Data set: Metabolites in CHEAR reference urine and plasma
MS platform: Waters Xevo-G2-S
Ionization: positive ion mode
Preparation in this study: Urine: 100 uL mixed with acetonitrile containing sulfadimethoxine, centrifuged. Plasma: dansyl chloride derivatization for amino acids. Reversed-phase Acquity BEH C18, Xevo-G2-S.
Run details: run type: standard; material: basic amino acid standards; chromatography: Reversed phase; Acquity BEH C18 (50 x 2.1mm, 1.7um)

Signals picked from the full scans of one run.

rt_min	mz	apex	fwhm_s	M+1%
8.72	627.319	1.8e2	6	-
8.72	199.173	1.3e2	16	-
8.72	90.523	9.0e1	7	-
8.74	297.616	9.1e2	4	-
8.74	556.122	4.3e2	8	-
8.74	557.155	3.8e2	10	-
8.74	558.227	2.8e2	5	-
8.74	1178.509	1.9e2	9	-
8.74	595.215	1.8e2	8	-
8.74	575.774	1.5e2	4	-
8.74	555.958	1.0e2	10	-
8.76	172.106	2.2e2	7	-
8.76	538.245	1.4e2	19	-
8.76	136.074	1.0e2	9	-
8.77	558.246	4.9e2	7	-
8.77	397.180	3.4e2	11	-
8.77	1135.575	1.7e2	5	-
8.77	193.047	1.5e2	7	-
8.77	556.402	1.5e2	7	-
8.77	1164.414	1.3e2	10	-
8.77	1111.325	1.2e2	12	-
8.77	583.241	1.1e2	6	-
8.79	298.120	4.8e2	8	-
8.79	397.197	4.8e2	11	-
8.79	1134.548	4.3e2	11	-
8.79	157.087	2.0e2	8	-
8.79	270.994	2.0e2	7	-
8.79	190.041	1.8e2	8	-
8.79	155.073	1.7e2	13	-
8.79	1114.603	1.5e2	4	-
8.79	156.081	1.5e2	9	-
8.81	556.102	3.1e2	5	-
8.81	254.990	2.7e2	15	-
8.81	1133.480	2.5e2	8	-
8.81	1135.483	1.6e2	7	-
8.81	155.079	1.5e2	8	-
8.81	1177.437	1.0e2	7	-
8.82	1133.503	5.3e2	14	-
8.82	556.360	4.1e2	8	-
8.82	559.298	4.1e2	8	-
8.82	425.176	3.8e2	16	-
8.82	191.051	3.5e2	17	-
8.82	1149.511	3.3e2	14	-
8.82	149.018	2.0e2	5	-
8.82	1114.517	1.9e2	20	-
8.82	1177.525	1.7e2	7	-
8.82	280.093	1.6e2	21	-
8.82	557.119	1.4e2	14	-
8.82	197.111	8.3e1	10	-
8.84	1133.560	4.6e2	11	73
8.84	274.031	4.3e2	12	-
8.84	558.218	2.4e2	17	-
8.84	1112.410	1.8e2	11	-
8.84	580.230	1.8e2	12	-
8.84	578.170	1.3e2	6	-
8.84	1115.600	9.2e1	14	-
8.86	1112.464	7.2e2	9	-
8.86	600.249	5.8e2	12	-
8.86	172.112	4.2e2	19	-
8.86	279.077	3.8e2	10	-
8.86	575.231	2.9e2	7	-
8.86	559.261	2.4e2	11	-
8.86	397.168	1.9e2	16	-
8.86	102.036	1.7e2	3	-
8.86	81.521	1.5e2	10	-
8.86	539.263	1.4e2	17	-
8.86	270.075	1.2e2	8	-
8.86	1156.500	1.1e2	7	-
8.86	99.535	4.8e1	6	-
8.88	1111.475	1.4e3	23	-
8.88	154.066	6.0e2	18	-
8.88	556.137	3.5e2	8	-
8.88	594.217	3.3e2	10	-
8.88	256.014	3.0e2	10	-
8.88	269.958	2.9e2	8	-
8.88	1155.472	1.7e2	4	-
8.88	557.075	1.3e2	9	-
8.88	271.965	8.5e1	15	-
8.88	1114.468	8.2e1	8	-
8.90	556.184	1.2e3	10	-
8.90	297.620	1.2e3	9	43
8.90	279.093	6.4e2	5	-
8.90	273.039	6.2e2	8	-
8.90	1133.583	3.3e2	7	102
8.90	254.984	2.0e2	17	-
8.90	1133.454	1.9e2	14	-
8.90	426.192	1.8e2	5	-
8.90	579.191	1.7e2	5	-
8.90	269.924	1.4e2	8	-
8.90	141.060	6.7e1	15	-
8.91	257.006	8.0e2	9	-
8.91	575.751	3.8e2	21	-
8.91	1135.542	3.4e2	6	-
8.91	1149.493	1.6e2	20	-
8.91	465.182	1.1e2	13	-
8.93	579.265	1.7e3	16	-
8.93	255.015	1.5e3	16	-
8.93	191.037	1.4e2	6	-
8.93	256.025	1.3e2	9	-
8.93	168.085	1.2e2	4	-
8.95	556.152	1.0e3	16	-
8.95	1133.517	9.9e2	9	-
8.95	579.290	5.1e2	5	-
8.95	269.978	4.9e2	3	-
8.95	1134.499	4.6e2	13	30
8.95	594.210	4.5e2	6	-
8.95	271.003	4.0e2	6	-
8.95	1150.476	3.5e2	7	26
8.95	1114.586	3.5e2	19	-
8.95	557.143	3.4e2	10	-
8.95	1113.463	3.0e2	10	-
8.95	297.594	2.8e2	19	-
8.95	1177.473	2.7e2	18	-
8.95	1156.520	2.4e2	14	-
8.95	1113.415	2.3e2	7	-
8.95	425.195	2.0e2	8	-
8.95	171.151	1.2e2	8	-
8.95	592.281	1.2e2	11	-
8.95	269.933	1.1e2	10	-
8.96	578.227	1.5e3	8	43
8.96	594.238	3.8e2	16	-
8.96	1155.502	2.7e2	16	-
8.96	595.226	2.2e2	13	-
8.96	1177.507	1.9e2	15	-
8.96	154.055	1.6e2	17	-
8.96	258.008	1.2e2	9	-
8.96	1177.367	5.1e1	11	-
8.98	1112.445	5.2e2	9	50
8.98	556.127	5.0e2	10	-
8.98	425.183	3.9e2	18	-
8.98	538.269	2.8e2	13	41
8.98	559.249	2.3e2	9	-
8.98	1149.449	1.2e2	11	-
8.98	1171.468	5.4e1	10	-
9.00	397.186	5.2e2	11	-
9.00	575.256	4.5e2	8	-
9.00	172.108	3.7e2	12	-
9.00	510.277	2.1e2	6	-
9.00	280.102	2.1e2	8	-
9.00	556.046	1.5e2	10	-
9.00	136.077	1.4e2	15	-
9.00	578.317	1.4e2	7	-
9.00	256.987	1.2e2	10	-
9.00	465.166	9.9e1	9	-
9.02	556.144	5.5e2	5	-
9.02	580.274	5.0e2	6	-
9.02	1114.543	4.6e2	24	-
9.02	575.245	4.2e2	12	-
9.02	1134.475	2.8e2	17	-
9.02	557.108	2.3e2	9	-
9.02	1156.491	1.8e2	7	-
9.02	1155.542	1.7e2	18	-
9.02	627.323	1.4e2	8	-
9.02	1134.593	1.3e2	17	-
9.02	298.618	1.2e2	7	-
9.02	519.318	1.2e2	10	-
9.02	1165.487	1.1e2	7	-
9.04	579.282	1.1e3	6	-
9.04	273.034	1.1e3	7	31
9.04	557.196	7.6e2	9	-
9.04	269.967	4.2e2	12	-
9.04	578.159	3.4e2	7	-
9.04	579.213	3.3e2	14	-
9.04	149.013	2.2e2	14	-
9.04	425.160	1.8e2	6	-
9.04	257.024	1.8e2	6	-
9.04	269.941	1.4e2	10	-
9.04	1112.380	9.7e1	11	-
9.04	555.891	9.4e1	8	-
9.04	703.352	5.1e1	7	-
9.05	1133.529	7.1e2	13	65
9.05	273.013	3.1e2	12	-
9.05	90.525	2.2e2	11	-
9.05	1150.489	1.4e2	11	70
9.05	1171.450	9.0e1	16	-
9.05	1150.431	6.3e1	8	-
9.07	1111.616	1.4e3	10	-
9.07	1113.573	1.1e3	9	-
9.07	538.262	5.3e2	7	-
9.07	600.239	4.7e2	25	-
9.07	556.088	3.1e2	15	-
9.07	154.070	3.0e2	18	-
9.07	199.177	2.4e2	19	-
9.07	1156.542	1.3e2	11	-
9.07	97.993	1.2e2	17	-
9.07	1157.509	9.6e1	9	-
9.07	888.879	6.7e1	6	-
9.09	1133.496	5.0e2	12	-
9.09	559.307	2.8e2	8	-
9.09	425.203	1.7e2	8	-
9.09	558.180	7.5e1	6	-
9.10	1113.612	5.7e2	10	-
9.10	1133.554	4.8e2	9	53
9.10	556.099	4.4e2	14	-
9.10	578.189	3.3e2	6	-
9.10	397.200	3.2e2	9	-
9.10	1111.391	2.5e2	36	-
9.10	1177.548	1.1e2	8	-
9.10	398.193	1.0e2	17	-
9.10	557.061	7.5e1	14	-
9.10	455.230	5.4e1	11	-
9.12	556.187	1.1e3	5	-
9.12	269.994	6.9e2	11	-
9.12	273.028	5.3e2	9	-
9.14	273.040	8.7e2	11	-
9.14	556.160	8.1e2	8	-
9.14	154.065	5.9e2	6	-
9.14	1114.498	2.7e2	5	-
9.14	280.097	2.4e2	8	-
9.14	600.205	1.6e2	7	-
9.14	157.090	1.1e2	8	-
9.14	102.032	1.1e2	11	-
9.14	1112.328	1.0e2	7	160
9.14	336.187	7.6e1	11	-
9.16	557.207	8.4e2	16	-
9.16	559.283	5.4e2	7	-
9.16	397.173	3.2e2	8	-
9.16	1149.477	3.1e2	15	-
9.16	199.189	2.9e2	3	-
9.16	557.132	2.5e2	11	-
9.16	115.059	1.2e2	17	-
9.16	1111.688	1.1e2	5	-
9.16	269.905	1.1e2	8	-
9.16	853.366	9.1e1	7	-
9.18	155.062	1.0e2	20	-
9.18	81.523	9.4e1	12	-
9.19	269.985	5.8e2	6	-
9.19	557.155	2.4e2	11	-
9.19	1155.492	2.4e2	8	-
9.19	1135.498	1.9e2	9	-
9.19	256.029	1.6e2	8	-
9.19	1177.434	1.4e2	7	-
9.19	197.105	1.1e2	7	-
9.19	425.161	1.1e2	5	-
9.21	557.175	3.8e2	9	-
9.21	558.192	1.2e2	19	-
9.21	1134.454	1.2e2	12	-
9.21	1113.664	6.2e1	13	-
9.23	557.229	1.6e3	6	-
9.23	272.006	7.7e2	5	-
9.23	274.022	1.9e2	10	-
9.23	1111.361	1.7e2	10	-
9.23	576.264	1.4e2	12	-
9.23	580.224	1.3e2	16	-
9.25	273.032	8.9e2	34	-
9.25	257.000	5.5e2	9	-
9.25	556.111	3.9e2	11	-
9.26	578.218	9.7e2	18	-
9.26	1178.486	3.6e2	7	-
9.26	298.108	2.7e2	5	-
9.26	1177.485	2.3e2	11	-
9.26	278.641	2.0e2	10	-
9.26	393.223	7.8e1	13	-
9.28	556.353	3.1e2	10	-
9.28	575.224	2.4e2	8	72
9.28	79.021	1.7e2	3	-
9.28	1150.472	1.7e2	13	-
9.28	255.638	1.3e2	10	-
9.28	1112.363	1.3e2	11	-
9.28	156.072	8.0e1	7	-
9.30	1113.546	1.3e3	6	43
9.30	557.198	5.8e2	18	-
9.30	191.050	4.2e2	32	-
9.30	575.751	3.6e2	9	-
9.30	1113.483	3.6e2	21	-
9.30	1155.516	3.2e2	6	54
9.30	601.235	2.0e2	14	-
9.30	595.238	1.6e2	9	-
9.30	578.143	1.6e2	11	-
9.30	576.230	1.0e2	6	-
9.30	272.068	7.5e1	8	-
9.30	199.172	7.1e1	9	-
9.32	556.142	5.6e2	12	-
9.32	269.991	5.3e2	15	-
9.32	594.215	3.5e2	18	-
9.32	1156.486	1.3e2	10	-
9.32	1155.561	1.2e2	7	-
9.32	538.249	9.8e1	7	-
9.32	278.111	8.9e1	9	-
9.32	1164.483	5.9e1	7	-
9.33	556.183	1.7e3	15	-
9.33	279.092	7.0e2	13	-
9.33	271.020	5.9e2	15	-
9.33	1149.527	2.0e2	9	-
9.33	578.130	1.3e2	9	-
9.33	539.247	1.1e2	7	-
9.33	1171.487	1.1e2	5	-
9.35	297.631	4.5e2	8	-
9.35	600.259	3.9e2	9	-
9.35	1134.483	2.1e2	11	-
9.35	1177.502	2.1e2	20	-
9.35	272.063	1.8e2	8	-
9.35	1149.457	1.3e2	17	-
9.37	279.110	2.2e2	5	-
9.39	557.186	5.2e2	14	-
9.39	172.113	3.9e2	16	-
9.39	559.300	3.7e2	5	-
9.39	270.993	1.7e2	7	-
9.39	1112.737	6.7e1	6	-
9.40	1178.470	2.3e2	8	-
9.40	595.228	1.7e2	12	-
9.40	1177.455	1.6e2	9	-
9.40	557.067	1.2e2	6	-
9.40	279.170	1.2e2	6	-
9.40	425.169	1.1e2	9	-
9.42	425.175	6.2e2	7	25
9.42	559.278	5.4e2	9	-
9.42	594.242	4.2e2	18	-
9.42	274.035	3.5e2	16	-
9.42	538.259	2.8e2	18	-
9.42	271.988	2.8e2	25	-
9.42	580.278	1.5e2	7	-
9.42	557.098	1.5e2	5	-
9.42	556.023	1.4e2	17	-
9.42	465.181	1.2e2	7	-
9.42	297.587	1.1e2	14	-
9.42	595.206	7.9e1	4	-
9.44	257.012	5.9e2	9	-
9.44	154.065	3.9e2	8	-
9.44	575.263	3.5e2	14	88
9.44	269.939	1.1e2	10	-
9.44	279.142	1.1e2	9	-
9.44	1134.451	1.1e2	6	-
9.44	409.195	6.6e1	14	-
9.46	154.060	3.3e2	9	-
9.46	273.016	3.3e2	5	-
9.46	155.069	2.3e2	24	-
9.46	297.592	2.2e2	9	-
9.46	557.146	1.6e2	6	-
9.46	199.181	1.6e2	21	-
9.46	157.086	1.3e2	7	-
9.46	167.013	8.5e1	8	-
9.47	273.048	3.8e2	6	-
9.49	279.102	4.0e2	8	-
9.49	1114.476	7.9e1	9	-
9.51	1133.568	3.6e2	25	-
9.51	1114.593	2.6e2	35	-
9.51	556.447	1.2e2	13	-
9.53	578.194	3.9e2	10	-
9.53	580.258	3.7e2	12	-
9.53	156.085	1.7e2	10	-
9.53	575.216	1.4e2	10	-
9.53	1172.487	1.2e2	7	-
9.53	1150.523	1.2e2	9	-
9.53	571.284	1.2e2	9	-
9.53	852.868	1.2e2	13	-
9.54	298.115	4.5e2	7	-
9.54	594.198	2.0e2	21	-
9.54	398.180	1.6e2	7	-
9.54	1115.573	1.6e2	15	-
9.54	168.084	1.4e2	7	-
9.54	576.242	1.4e2	10	-
9.54	582.724	9.6e1	17	-
9.54	115.056	8.2e1	13	-
9.56	575.254	4.7e2	19	-
9.56	579.216	3.4e2	21	-
9.56	274.041	2.6e2	8	-
9.56	269.957	2.3e2	16	-
9.56	1114.499	1.9e2	7	-
9.56	556.034	1.7e2	9	-
9.56	1156.484	1.5e2	13	-
9.56	601.244	1.3e2	8	-
9.56	99.636	1.2e2	8	-
9.56	278.112	1.2e2	10	-
9.56	595.262	8.1e1	9	-
9.58	594.226	5.8e2	10	-
9.58	1134.536	5.7e2	11	-
9.58	1149.489	3.0e2	5	57
9.58	1133.448	2.2e2	6	-
9.58	90.527	2.1e2	26	-
9.58	199.176	2.1e2	16	-
9.58	335.136	2.0e2	8	-
9.58	1155.554	2.0e2	14	-
9.58	279.116	1.7e2	7	-
9.58	1111.333	1.7e2	9	-
9.58	1149.444	1.3e2	5	-
9.58	270.998	1.2e2	19	-
9.58	1164.440	1.1e2	17	-
9.60	1133.492	4.2e2	10	-
9.60	256.010	2.2e2	9	-
9.60	1149.531	1.7e2	6	-
9.60	538.286	1.6e2	8	-
9.60	279.136	1.3e2	10	-
9.60	1135.558	1.2e2	5	-
9.60	1150.463	1.0e2	20	-
9.60	149.025	1.0e2	20	-
9.60	852.923	9.7e1	8	-
9.61	557.172	5.7e2	12	-
9.61	600.246	4.3e2	12	-
9.61	397.200	4.2e2	16	-
9.61	556.361	3.4e2	14	-
9.61	256.013	2.2e2	18	-
9.61	1113.454	1.9e2	8	-
9.61	335.128	1.2e2	18	-
9.63	557.153	2.8e2	11	56
9.63	171.147	1.8e2	7	-
9.65	556.136	6.3e2	5	-
9.65	575.741	2.5e2	11	-
9.65	172.106	2.0e2	16	-
9.65	1177.539	1.7e2	6	-
